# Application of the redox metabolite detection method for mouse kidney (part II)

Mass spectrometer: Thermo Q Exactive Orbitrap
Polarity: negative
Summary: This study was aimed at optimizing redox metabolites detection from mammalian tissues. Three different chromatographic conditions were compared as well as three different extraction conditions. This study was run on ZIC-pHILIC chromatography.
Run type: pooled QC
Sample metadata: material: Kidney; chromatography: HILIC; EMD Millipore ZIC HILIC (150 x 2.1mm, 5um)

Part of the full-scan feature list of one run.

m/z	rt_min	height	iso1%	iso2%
193.072	5.56	8.4e6	-	-
364.991	5.56	5.5e6	15	2
130.087	5.58	4.2e6	-	-
194.075	5.61	6.0e5	-	-
89.024	5.63	4.9e6	-	-
129.019	5.63	1.5e6	-	-
253.093	5.66	1.5e6	-	-
173.009	5.73	3.9e6	-	-
89.024	5.81	2.1e6	-	-
160.062	5.83	1.5e6	7	-
128.035	5.86	1.5e7	5	1
100.986	5.86	1.1e6	-	-
143.108	5.86	7.9e5	-	-
119.035	5.86	6.5e5	5	6
289.056	5.88	8.3e5	13	-
142.999	5.91	6.9e5	-	-
94.981	5.93	9.0e6	-	-
302.052	5.93	9.4e5	12	-
320.063	5.95	1.9e6	-	-
135.031	5.95	1.3e7	6	-
267.074	5.95	1.2e7	11	3
135.971	5.95	7.5e5	-	-
94.981	5.98	8.6e6	-	-
116.072	5.98	1.3e6	-	-
147.030	6.08	9.2e5	7	-
116.072	6.10	1.8e6	6	-
178.072	6.13	1.7e6	7	-
347.026	6.13	1.5e6	-	-
142.999	6.13	9.7e5	6	-
190.036	6.13	8.5e5	-	-
111.009	6.13	8.5e5	7	-
148.044	6.15	9.5e5	-	-
112.988	6.15	6.2e5	-	-
187.073	6.15	6.0e5	6	-
85.030	6.15	5.4e5	-	-
203.083	6.18	1.1e6	13	-
147.030	6.20	9.7e5	-	-
94.981	6.23	8.6e6	-	-
187.025	6.25	3.8e6	7	-
124.991	6.25	1.3e6	-	-
383.047	6.25	6.0e5	17	4
254.015	6.28	4.1e6	6	2
236.005	6.28	7.1e5	-	-
76.970	6.28	6.7e5	-	-
226.997	6.28	5.9e5	9	34
185.022	6.50	3.9e6	4	-
94.981	6.60	8.3e6	-	-
100.986	6.60	1.1e6	-	-
75.009	6.62	5.7e5	-	-
129.019	6.65	7.2e6	6	-
191.020	6.67	1.1e7	7	2
100.986	6.67	1.1e6	-	-
163.061	6.67	1.0e6	8	-
151.026	6.82	1.0e7	6	-
94.981	6.82	8.1e6	-	-
116.072	6.87	5.6e5	-	-
143.108	6.90	7.0e5	-	-
152.996	6.92	3.1e6	2	-
100.986	6.97	1.0e6	-	-
116.072	7.10	1.5e6	7	-
94.981	7.12	7.4e6	-	-
147.030	7.15	8.0e5	-	-
100.986	7.17	1.1e6	-	-
229.959	7.19	5.9e5	9	11
447.018	7.22	4.2e6	18	8
391.572	7.22	9.7e5	40	-
153.997	7.22	1.9e6	7	-
282.084	7.22	5.9e5	-	-
784.155	7.25	1.1e6	36	9
135.971	7.27	5.9e5	-	-
441.057	7.30	7.8e5	41	-
341.560	7.30	7.0e5	-	-
105.019	7.32	3.2e6	-	-
206.031	7.35	1.1e6	7	-
130.015	7.37	6.2e5	-	-
365.993	7.39	7.5e5	13	4
355.074	7.40	8.7e5	-	-
172.958	7.45	8.6e5	-	-
554.069	7.45	5.8e5	23	-
180.067	7.52	1.1e6	10	-
190.036	7.55	1.5e6	-	-
130.015	7.60	1.1e6	-	-
272.944	7.60	8.3e5	7	2
173.009	7.62	3.4e6	-	-
135.030	7.62	2.0e6	-	-
135.971	7.62	6.4e5	-	-
270.946	7.65	9.1e5	7	-
283.022	7.77	5.6e5	-	-
94.981	7.80	7.2e6	-	-
226.996	7.80	5.1e6	8	33
374.013	7.80	2.8e6	13	-
167.021	7.85	3.3e6	6	-
331.053	7.85	2.4e6	11	3
163.025	7.87	2.7e7	5	1
103.004	7.87	4.7e6	4	-
355.052	7.87	1.7e6	12	4
96.970	7.92	2.9e6	-	-
222.098	7.92	1.2e6	-	-
101.024	7.95	1.0e6	-	-
307.048	7.96	2.2e6	15	-
306.052	7.96	5.5e5	-	-
327.057	7.97	1.3e6	15	-
165.040	8.02	3.7e6	6	-
98.967	8.02	1.2e6	-	-
309.046	8.04	1.0e6	14	-
135.030	8.07	5.6e7	4	1
106.996	8.07	1.4e6	-	-
184.961	8.07	7.1e5	-	-
316.991	8.09	3.4e7	11	8
197.987	8.09	1.7e7	7	5
279.053	8.09	8.3e6	9	25
394.966	8.09	2.9e6	15	-
153.997	8.09	2.6e6	5	-
278.057	8.09	1.9e6	-	-
335.043	8.09	1.8e6	15	-
338.973	8.09	1.4e6	9	9
245.043	8.09	1.3e6	6	3
185.969	8.09	6.8e5	-	-
383.115	8.09	6.1e5	-	-
115.004	8.14	6.1e5	-	-
100.986	8.17	9.8e5	-	-
145.014	8.19	2.7e7	6	1
94.981	8.19	7.4e6	-	-
325.095	8.19	7.0e5	12	-
572.081	8.24	1.2e6	19	5
291.036	8.24	7.0e5	16	-
190.036	8.27	1.6e6	-	-
217.048	8.27	6.5e5	-	-
337.042	8.27	5.8e5	15	5
181.072	8.37	8.1e6	7	1
174.041	8.39	9.9e5	9	-
172.958	8.44	8.0e5	-	-
89.024	8.49	7.9e5	-	-
239.115	8.49	6.3e5	-	-
71.014	8.52	5.9e5	-	-
139.985	8.57	4.4e6	2	9
254.015	8.57	8.7e5	-	-
113.024	8.62	7.6e5	-	-
89.024	8.64	1.5e6	-	-
195.051	8.67	7.4e6	7	-
215.033	8.67	9.3e5	-	-
118.051	8.69	9.4e5	5	-
119.035	8.69	6.4e5	-	-
298.115	8.69	6.1e5	16	-
165.041	8.71	5.3e6	5	1
179.056	8.71	1.3e6	-	-
94.981	8.74	7.3e6	-	-
101.024	8.74	1.3e6	-	-
367.106	8.74	7.9e5	14	-
383.047	8.74	7.8e5	-	-
439.149	8.74	6.3e5	26	-
154.062	8.76	2.2e6	9	-
664.120	8.76	8.2e5	31	-
331.072	8.81	6.1e6	12	-
124.007	8.81	1.2e6	-	-
363.074	8.81	7.9e5	17	5
294.029	8.86	9.4e5	9	-
175.016	8.89	1.6e6	-	-
175.013	8.89	8.1e5	-	-
76.970	8.91	5.5e5	-	-
175.017	8.94	3.8e6	-	-
129.019	8.94	3.5e6	6	-
143.108	8.94	8.6e5	-	-
367.052	8.96	6.1e6	15	4
88.040	8.96	2.3e6	-	-
387.165	8.96	7.1e5	-	-
112.988	8.96	6.6e5	-	-
278.999	8.96	6.5e5	-	-
84.009	8.96	6.3e5	-	-
94.981	8.98	6.7e6	-	-
113.024	8.98	1.7e6	-	-
226.049	8.98	7.8e5	3	-
428.110	8.98	6.1e5	25	48
85.030	8.98	5.8e5	-	-
318.096	9.01	3.6e7	11	2
171.007	9.01	2.5e7	3	-
432.128	9.01	8.7e6	-	-
256.095	9.01	5.1e6	-	-
130.062	9.01	1.6e6	-	-
71.014	9.01	1.4e6	-	-
608.160	9.01	1.1e6	33	-
242.080	9.01	5.8e5	24	-
197.022	9.03	4.1e6	-	-
87.009	9.03	2.1e6	-	-
346.056	9.06	3.6e7	12	2
351.057	9.06	3.4e7	14	4
115.004	9.06	1.1e7	-	-
381.111	9.06	4.4e6	12	6
362.037	9.06	2.2e6	-	-
557.144	9.06	1.4e6	20	3
125.018	9.06	8.2e5	-	-
375.038	9.06	7.2e5	-	-
603.159	9.06	6.0e5	31	-
365.037	9.06	5.9e5	-	-
522.088	9.08	5.1e6	-	-
373.039	9.08	1.2e6	-	-
175.025	9.08	7.0e8	7	1
174.017	9.08	6.9e6	-	-
433.131	9.08	1.5e6	-	-
385.063	9.08	9.2e5	-	-
302.035	9.08	8.0e5	-	-
472.074	9.08	6.6e5	-	-
523.091	9.10	1.1e6	-	-
125.006	9.10	6.3e5	-	-
471.071	9.12	2.6e6	-	-
300.040	9.13	1.6e7	9	-
359.043	9.13	1.5e7	-	-
124.007	9.15	7.8e7	2	5
358.047	9.15	3.7e6	-	-
186.004	9.15	3.4e6	-	-
322.022	9.15	1.4e6	-	-
175.037	9.15	9.8e5	-	-
178.032	9.15	7.3e5	-	-
114.020	9.15	7.1e5	-	-
125.007	9.15	6.7e5	-	-
350.049	9.15	6.5e5	-	-
175.018	9.18	2.9e6	-	-
249.022	9.18	2.6e6	6	-
360.046	9.18	2.1e6	25	-
197.007	9.18	1.2e6	-	-
406.009	9.23	5.8e5	-	-
787.121	9.25	6.4e5	-	-
838.140	9.25	6.2e5	-	-
145.062	9.27	7.9e6	6	-
394.966	9.27	5.4e6	-	-
540.053	9.27	2.9e6	19	-
100.986	9.27	1.2e6	-	-
271.004	9.27	1.1e6	-	-
662.104	9.30	7.2e6	23	5
91.022	9.32	5.9e5	-	-
94.981	9.37	6.8e6	-	-
195.051	9.37	1.9e6	8	-
90.971	9.45	6.4e5	-	-
143.108	9.52	6.9e5	-	-
129.019	9.57	1.8e6	-	-
145.014	9.57	1.1e6	-	-
110.985	9.57	6.7e5	-	-
277.944	9.59	7.2e5	-	-
174.041	9.65	2.9e6	7	-
168.028	9.65	1.9e6	6	-
315.081	9.65	1.9e6	11	2
110.985	9.65	1.2e6	-	-
337.063	9.65	6.2e5	-	-
394.966	9.67	1.7e6	-	-
146.046	9.67	6.1e7	6	1
128.035	9.67	4.0e6	5	-
102.056	9.70	1.9e6	4	-
307.115	9.70	6.7e5	-	-
173.009	9.70	5.6e5	10	28
74.025	9.72	8.2e5	-	-
383.084	9.72	6.5e5	13	-
369.044	9.74	6.0e5	-	-
214.049	9.77	1.7e7	5	1
96.970	9.82	2.0e6	-	-
304.061	9.82	1.7e6	11	5
84.009	9.82	7.5e5	-	-
503.055	9.84	3.8e6	19	8
558.066	9.84	1.6e6	20	-
132.030	9.84	2.5e7	4	1
94.981	9.84	6.9e6	-	-
153.997	9.84	2.3e6	7	5
481.040	9.84	1.9e6	32	-
244.059	9.87	3.0e6	6	2
394.966	9.87	2.9e6	-	-
182.059	9.87	2.0e6	7	-
381.543	9.87	9.3e5	-	-
154.012	9.87	7.1e5	-	-
320.357	9.87	6.0e5	-	-
446.034	9.92	6.4e5	-	-
171.007	9.94	1.3e7	4	-
363.034	9.97	2.0e6	11	5
229.012	9.99	1.2e6	6	-
111.009	9.99	1.1e6	-	-
381.044	9.99	5.7e5	-	-
426.023	10.03	3.7e6	10	-
85.030	10.03	6.6e5	-	-
117.019	10.06	8.6e6	4	1
73.030	10.06	5.5e5	-	-
147.030	10.10	1.7e7	6	-
323.029	10.10	3.1e6	11	2
302.534	10.10	7.1e5	-	-
383.047	10.12	2.8e6	15	3
401.058	10.12	2.2e6	15	3
391.033	10.12	6.0e5	-	-
191.020	10.14	2.1e7	7	1
129.019	10.14	1.1e7	5	1
94.981	10.14	6.8e6	-	-
209.030	10.14	3.2e6	6	-
87.009	10.14	2.9e6	4	-
606.075	10.14	2.5e6	24	5
99.009	10.14	1.1e6	4	-
274.105	10.14	1.1e6	11	3
165.041	10.14	9.7e5	-	-
101.024	10.14	8.7e5	-	-
298.070	10.14	8.5e5	8	-
85.030	10.14	8.1e5	-	-
84.009	10.14	6.9e5	-	-
409.044	10.14	5.7e5	15	6
419.069	10.14	5.5e5	19	4
152.981	10.17	6.7e5	-	-
487.100	10.19	9.4e5	16	3
394.966	10.28	1.4e6	13	-
101.024	10.28	7.6e5	-	-
460.115	10.28	6.8e5	21	-
90.971	10.39	5.8e5	-	-
347.040	10.41	4.6e6	11	2
172.958	10.43	8.8e5	-	-
239.017	10.43	6.4e5	6	10
96.970	10.54	3.7e6	-	-
193.035	10.54	1.4e6	7	-
140.012	10.57	9.5e6	2	1
175.025	10.57	8.6e6	7	-
105.019	10.57	2.0e6	3	-
260.125	10.57	9.7e5	12	-
133.014	10.61	1.7e7	4	1
115.004	10.61	1.4e6	4	-
78.959	10.61	1.4e6	-	-
237.989	10.61	1.2e6	-	-
96.970	10.64	9.4e6	-	-
194.947	10.64	2.4e6	-	-
176.936	10.64	1.2e6	-	-
259.022	10.64	9.4e5	8	-
254.913	10.64	6.5e5	-	-
174.947	10.68	7.0e5	-	-
314.906	10.68	5.6e5	-	-
216.929	10.72	6.5e5	-	-
288.120	10.79	6.1e5	10	-
152.986	10.83	1.1e6	-	-
207.015	10.86	2.2e7	7	2
423.023	10.86	1.6e7	16	3
422.027	10.86	4.1e6	-	-
415.037	10.86	9.1e5	-	-
277.033	10.86	8.3e5	-	-
143.108	10.86	7.1e5	11	-
289.033	10.86	6.7e5	-	-
161.046	10.86	5.8e5	-	-
135.030	10.90	7.0e7	5	1
179.056	10.90	1.6e7	7	1
395.064	10.90	1.4e6	14	-
387.118	10.90	1.4e6	13	3
445.054	10.90	1.1e6	14	2
310.989	10.90	5.5e5	7	-
228.997	10.93	8.5e5	9	-
565.049	10.99	1.5e6	18	-
362.051	11.15	4.6e6	10	2
356.099	11.15	2.5e6	16	3
394.966	11.22	7.2e5	17	-
742.072	11.22	6.8e5	25	-
133.014	11.22	5.6e5	-	-
90.971	11.22	5.5e5	-	-
425.081	11.30	2.1e6	15	9
184.986	11.30	5.9e5	-	-
394.966	11.32	6.0e5	17	9
94.981	11.33	6.1e6	-	-
176.028	11.33	1.1e6	-	-
124.007	11.33	5.4e5	-	-
275.089	11.37	2.4e6	11	1
241.060	11.44	4.6e6	7	1
100.986	11.44	1.1e6	-	-
143.108	11.48	6.9e5	-	-
146.046	11.51	8.0e5	-	-
309.088	11.51	6.0e5	9	-
90.971	11.55	5.9e5	-	-
88.988	11.62	2.8e6	2	-
288.950	11.66	1.5e6	-	-
210.972	11.66	9.6e5	-	-
175.025	11.70	2.3e7	7	1
254.982	11.70	8.3e5	-	-
124.007	11.70	8.2e5	-	-
611.148	11.82	9.2e5	29	10
96.960	11.88	1.4e6	-	-
143.108	11.95	6.7e5	-	-
90.971	11.99	6.9e5	-	-
94.981	12.02	5.7e6	-	-
197.977	12.02	5.8e5	-	-
197.977	12.13	7.1e5	-	-
198.986	12.13	5.6e5	-	-
197.987	12.17	1.2e8	8	5
94.981	12.17	5.4e6	-	-
106.996	12.17	2.7e6	8	6
152.989	12.17	2.2e6	-	-
123.999	12.17	1.6e6	-	-
108.004	12.17	8.6e5	-	-
219.969	12.17	6.6e5	7	-
122.991	12.17	6.3e5	-	-
153.997	12.20	9.2e6	7	-
84.009	12.20	1.1e6	-	-
458.903	12.24	7.6e5	-	-
197.978	12.28	5.9e5	-	-
94.981	12.35	5.6e6	-	-
129.019	12.64	5.5e5	-	-
84.009	12.71	6.5e5	-	-
579.028	12.78	1.5e6	18	5
90.971	12.82	6.0e5	-	-
143.108	12.82	5.6e5	-	-
94.981	12.97	5.3e6	-	-
172.958	13.08	2.8e6	-	-
84.009	13.08	8.8e5	3	-
100.986	13.11	8.5e5	-	-
175.025	13.15	1.0e7	6	1
